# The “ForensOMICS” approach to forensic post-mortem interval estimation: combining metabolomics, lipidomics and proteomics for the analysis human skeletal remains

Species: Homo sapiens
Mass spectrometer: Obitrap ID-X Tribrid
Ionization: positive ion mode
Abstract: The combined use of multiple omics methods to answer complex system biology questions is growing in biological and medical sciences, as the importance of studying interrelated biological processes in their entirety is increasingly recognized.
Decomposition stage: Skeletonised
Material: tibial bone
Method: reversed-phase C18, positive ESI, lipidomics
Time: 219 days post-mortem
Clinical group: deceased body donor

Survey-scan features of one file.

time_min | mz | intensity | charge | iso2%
9.05 | 498.4298 | 2.1e5 | - | -
9.05 | 683.4985 | 2.0e5 | - | -
9.05 | 492.8648 | 1.7e5 | - | -
9.06 | 770.6639 | 2.6e5 | 1 | -
9.06 | 1071.7408 | 2.2e5 | - | -
9.06 | 565.5658 | 2.2e5 | - | -
9.06 | 441.2974 | 1.7e5 | - | -
9.08 | 561.5707 | 5.8e5 | 1 | -
9.08 | 651.7893 | 2.3e5 | - | -
9.08 | 737.6550 | 2.0e5 | - | -
9.08 | 604.5813 | 4.2e5 | - | -
9.08 | 824.6525 | 3.9e5 | 1 | -
9.08 | 747.6749 | 3.0e5 | - | -
9.08 | 642.1109 | 2.6e5 | - | -
9.08 | 779.5960 | 2.2e5 | 1 | -
9.08 | 829.6533 | 2.0e5 | - | -
9.08 | 712.6300 | 1.7e5 | - | -
9.10 | 578.7464 | 1.7e5 | - | -
9.12 | 730.6674 | 2.9e5 | 1 | -
9.12 | 531.4764 | 2.5e5 | - | -
9.12 | 1082.8024 | 2.3e5 | - | -
9.12 | 419.3519 | 2.0e5 | - | -
9.12 | 889.5724 | 2.0e5 | - | -
9.12 | 698.6282 | 1.9e5 | - | -
9.12 | 668.6323 | 1.8e5 | - | -
9.13 | 887.5656 | 7.4e5 | - | -
9.13 | 475.4142 | 6.2e5 | 1 | -
9.13 | 617.5106 | 2.9e5 | - | -
9.13 | 569.4323 | 2.7e5 | - | -
9.14 | 448.8388 | 1.8e5 | - | -
9.14 | 367.2693 | 1.8e5 | - | -
9.16 | 709.6122 | 5.9e5 | 1 | -
9.16 | 888.5692 | 4.9e5 | - | -
9.16 | 612.5553 | 3.3e5 | 1 | -
9.16 | 844.7027 | 2.7e5 | - | -
9.16 | 748.5687 | 1.7e5 | - | -
9.17 | 638.5708 | 8.2e5 | 1 | -
9.17 | 643.5257 | 3.9e5 | - | -
9.17 | 808.6640 | 3.2e5 | - | -
9.17 | 792.6698 | 2.2e5 | - | -
9.18 | 772.6798 | 8.2e5 | 1 | -
9.18 | 728.6546 | 8.0e5 | 1 | -
9.18 | 860.7086 | 7.2e5 | 1 | -
9.18 | 698.2541 | 3.2e5 | - | -
9.18 | 832.6651 | 1.9e5 | 1 | -
9.18 | 989.6762 | 1.9e5 | 2 | -
9.18 | 666.6020 | 1.8e5 | - | -
9.18 | 909.6191 | 1.8e5 | - | -
9.20 | 842.6619 | 1.7e5 | - | -
9.20 | 453.3616 | 1.6e5 | - | -
9.21 | 726.6379 | 5.4e5 | - | -
9.21 | 607.7631 | 3.3e5 | - | -
9.21 | 698.6069 | 2.9e5 | - | -
9.21 | 509.6985 | 2.8e5 | - | -
9.21 | 836.6959 | 2.0e5 | - | -
9.21 | 809.6673 | 1.8e5 | - | -
9.21 | 514.4210 | 1.6e5 | - | -
9.22 | 784.6651 | 6.9e5 | 1 | -
9.22 | 1052.7668 | 5.7e5 | 1 | -
9.22 | 634.6121 | 4.2e5 | 1 | -
9.22 | 903.5607 | 2.9e5 | 1 | -
9.22 | 602.9433 | 1.9e5 | - | -
9.23 | 627.1010 | 1.9e5 | - | -
9.23 | 881.1156 | 1.9e5 | - | -
9.23 | 755.6575 | 1.6e5 | - | -
9.23 | 789.6831 | 5.0e5 | 1 | -
9.23 | 559.5095 | 3.4e5 | - | -
9.24 | 821.6032 | 1.7e5 | - | -
9.24 | 836.6544 | 1.7e5 | - | -
9.27 | 763.6199 | 5.3e5 | - | -
9.27 | 727.5251 | 2.3e5 | - | -
9.27 | 365.3205 | 2.2e5 | - | -
9.28 | 510.0330 | 2.6e5 | - | -
9.28 | 512.4456 | 1.7e5 | - | -
9.28 | 715.5430 | 1.7e5 | - | -
9.28 | 642.1110 | 1.6e5 | - | -
9.29 | 827.6983 | 4.8e5 | 1 | -
9.29 | 702.6128 | 2.2e5 | - | -
9.30 | 616.5630 | 7.4e5 | 1 | -
9.30 | 856.6791 | 5.6e5 | 1 | -
9.30 | 701.6065 | 2.7e5 | - | -
9.30 | 764.6242 | 2.4e5 | - | -
9.30 | 639.6386 | 2.3e5 | - | -
9.30 | 746.6644 | 2.0e5 | - | -
9.30 | 367.2693 | 1.8e5 | - | -
9.31 | 772.6794 | 7.9e5 | - | -
9.31 | 670.6489 | 7.5e5 | 1 | -
9.31 | 709.6119 | 6.2e5 | - | -
9.31 | 668.6187 | 5.5e5 | 1 | -
9.31 | 531.5606 | 5.3e5 | 1 | -
9.31 | 629.6051 | 4.4e5 | - | -
9.31 | 640.6390 | 4.1e5 | 1 | -
9.31 | 701.6755 | 3.3e5 | - | -
9.31 | 780.6693 | 3.1e5 | 1 | -
9.31 | 828.6483 | 2.7e5 | - | -
9.31 | 887.5645 | 2.4e5 | - | -
9.31 | 754.6539 | 2.3e5 | - | -
9.31 | 391.3420 | 2.3e5 | - | -
9.31 | 691.6701 | 2.3e5 | - | -
9.31 | 531.3863 | 2.3e5 | - | -
9.31 | 732.6118 | 2.0e5 | 1 | -
9.31 | 840.6870 | 1.8e5 | - | -
9.31 | 685.5645 | 1.8e5 | - | -
9.32 | 628.6019 | 6.4e5 | - | -
9.32 | 760.6426 | 3.0e5 | 1 | -
9.32 | 646.9699 | 2.2e5 | - | -
9.32 | 514.3754 | 2.0e5 | - | -
9.32 | 564.0711 | 1.7e5 | - | -
9.33 | 668.5939 | 4.9e5 | 1 | -
9.33 | 574.5184 | 3.4e5 | 1 | -
9.33 | 828.7575 | 2.0e5 | - | -
9.34 | 529.4611 | 2.3e5 | - | -
9.34 | 536.4032 | 2.0e5 | - | -
9.37 | 602.5862 | 5.7e5 | 1 | -
9.37 | 874.7238 | 4.4e5 | 1 | -
9.37 | 642.5787 | 4.1e5 | 1 | -
9.37 | 539.7178 | 2.2e5 | - | -
9.37 | 525.0425 | 2.2e5 | - | -
9.37 | 940.7364 | 2.1e5 | 1 | -
9.37 | 519.7108 | 1.9e5 | - | -
9.37 | 752.6377 | 1.9e5 | - | -
9.37 | 912.7051 | 1.8e5 | 1 | -
9.37 | 503.5293 | 1.7e5 | - | -
9.37 | 622.6039 | 1.7e5 | - | -
9.37 | 583.7438 | 1.7e5 | - | -
9.38 | 814.6757 | 6.0e5 | 1 | -
9.38 | 682.6334 | 3.0e5 | - | -
9.38 | 806.6853 | 2.5e5 | 1 | -
9.38 | 683.6365 | 2.3e5 | - | -
9.38 | 924.7412 | 2.0e5 | - | -
9.40 | 740.6390 | 4.1e5 | - | -
9.40 | 565.5182 | 2.0e5 | - | -
9.40 | 545.5759 | 2.0e5 | - | -
9.41 | 769.6729 | 4.6e5 | - | -
9.41 | 787.6987 | 3.6e5 | - | -
9.41 | 610.5756 | 3.1e5 | - | -
9.41 | 854.7425 | 1.9e5 | - | -
9.41 | 801.0607 | 1.7e5 | - | -
9.42 | 745.7014 | 4.6e5 | 1 | -
9.42 | 874.6748 | 3.1e5 | 1 | -
9.42 | 742.6908 | 2.9e5 | - | -
9.42 | 743.6945 | 2.5e5 | - | -
9.42 | 763.6196 | 1.7e5 | - | -
9.43 | 749.6039 | 3.8e5 | 1 | -
9.43 | 583.5917 | 2.3e5 | - | -
9.43 | 565.5660 | 1.7e5 | - | -
9.43 | 743.6435 | 1.7e5 | - | -
9.46 | 529.4613 | 4.0e5 | - | -
9.46 | 576.5343 | 2.2e5 | - | -
9.46 | 1038.7745 | 2.0e5 | - | -
9.46 | 908.6493 | 1.8e5 | - | -
9.47 | 768.6686 | 7.6e5 | - | -
9.47 | 792.6700 | 6.1e5 | - | -
9.47 | 771.6093 | 4.1e5 | - | -
9.47 | 833.6035 | 3.8e5 | - | -
9.47 | 880.6130 | 3.5e5 | - | -
9.47 | 824.6956 | 3.5e5 | 1 | -
9.47 | 549.5068 | 2.6e5 | - | -
9.47 | 729.5507 | 2.3e5 | - | -
9.47 | 623.5863 | 2.1e5 | - | -
9.47 | 805.5713 | 1.7e5 | - | -
9.47 | 420.3191 | 1.7e5 | - | -
9.47 | 441.3295 | 1.6e5 | - | -
9.48 | 811.6222 | 8.2e5 | 1 | -
9.48 | 821.7044 | 4.2e5 | - | -
9.48 | 717.5192 | 3.7e5 | - | -
9.48 | 547.5057 | 2.8e5 | - | -
9.48 | 637.1136 | 2.3e5 | - | -
9.48 | 729.7225 | 2.0e5 | - | -
9.48 | 909.6204 | 2.0e5 | - | -
9.48 | 946.6526 | 1.9e5 | - | -
9.48 | 989.6768 | 1.8e5 | - | -
9.48 | 749.5391 | 1.6e5 | - | -
9.50 | 598.4884 | 2.4e5 | - | -
9.50 | 384.2960 | 1.7e5 | - | -
9.53 | 974.7485 | 4.1e5 | 1 | -
9.53 | 729.5908 | 2.2e5 | - | -
9.53 | 880.7562 | 1.7e5 | - | -
9.54 | 596.5970 | 6.0e5 | 1 | -
9.54 | 648.6280 | 5.3e5 | 1 | -
9.54 | 666.6386 | 4.6e5 | 1 | -
9.54 | 798.6805 | 4.4e5 | 1 | -
9.54 | 793.6729 | 3.6e5 | - | -
9.54 | 717.5562 | 2.5e5 | - | -
9.54 | 797.6248 | 2.2e5 | 1 | -
9.55 | 770.6666 | 2.4e5 | - | -
9.55 | 803.6974 | 2.0e5 | - | -
9.55 | 559.5916 | 1.8e5 | - | -
9.55 | 822.7098 | 1.8e5 | - | -
9.56 | 593.5974 | 5.2e5 | 1 | -
9.56 | 638.6552 | 4.7e5 | 1 | -
9.56 | 679.6703 | 2.5e5 | - | -
9.56 | 756.6699 | 2.4e5 | - | -
9.56 | 539.7177 | 2.2e5 | - | -
9.56 | 727.5257 | 2.0e5 | - | -
9.56 | 552.4830 | 2.0e5 | - | -
9.56 | 593.5502 | 1.9e5 | - | -
9.56 | 686.6058 | 1.7e5 | - | -
9.57 | 656.5944 | 7.6e5 | - | -
9.57 | 662.6052 | 2.3e5 | - | -
